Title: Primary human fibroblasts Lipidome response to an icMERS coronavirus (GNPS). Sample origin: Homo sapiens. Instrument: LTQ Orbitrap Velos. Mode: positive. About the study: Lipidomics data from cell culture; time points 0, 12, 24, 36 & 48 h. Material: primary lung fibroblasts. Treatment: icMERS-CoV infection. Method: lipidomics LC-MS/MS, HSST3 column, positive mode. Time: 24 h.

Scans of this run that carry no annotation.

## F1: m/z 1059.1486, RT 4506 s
718.850 49
807.787 64
846.636 48
974.098 61
983.391 59
999.290 88
1001.238 55
1006.285 140
1023.405 94
1024.410 344
1028.483 53
1031.223 51
1041.216 786
1042.312 999

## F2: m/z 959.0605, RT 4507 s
898.827 82
901.163 41
924.160 135
940.287 59
941.166 365
942.108 999

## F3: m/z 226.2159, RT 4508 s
100.128 227
141.162 212
150.155 253
166.170 400
167.169 999
168.051 68
208.228 405
209.191 176

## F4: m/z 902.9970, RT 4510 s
590.778 225
591.734 69
603.674 61
646.853 102
885.185 514
886.167 999

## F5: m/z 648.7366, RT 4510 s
647.725 251
648.357 6
648.406 6
648.455 6
648.507 8
648.555 7
648.736 999
648.954 6
649.005 6
649.054 5

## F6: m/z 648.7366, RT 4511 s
648.254 423
648.976 999

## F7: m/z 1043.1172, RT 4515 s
538.766 62
687.840 133
715.874 138
969.239 114
982.931 40
990.281 141
1007.287 102
1008.313 999
1025.189 528
1026.301 503

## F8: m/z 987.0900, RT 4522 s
952.284 92
968.183 116
969.253 447
970.188 999

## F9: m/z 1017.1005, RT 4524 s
112.140 491
201.128 587
393.794 432
467.167 468
481.404 469
523.704 451
612.405 431
657.962 446
738.855 426
828.400 481
912.434 512
966.758 422
968.163 554
999.028 999

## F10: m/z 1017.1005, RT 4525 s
999.175 127
1000.261 999

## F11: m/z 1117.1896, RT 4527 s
569.630 105
783.040 104
864.701 174
865.714 94
1054.509 99
1057.133 139
1061.578 201
1075.588 93
1078.619 100
1081.443 130
1082.369 116
1085.237 168
1099.224 999
1100.432 220

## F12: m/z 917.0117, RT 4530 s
871.270 42
881.242 46
882.238 43
898.997 389
900.162 999
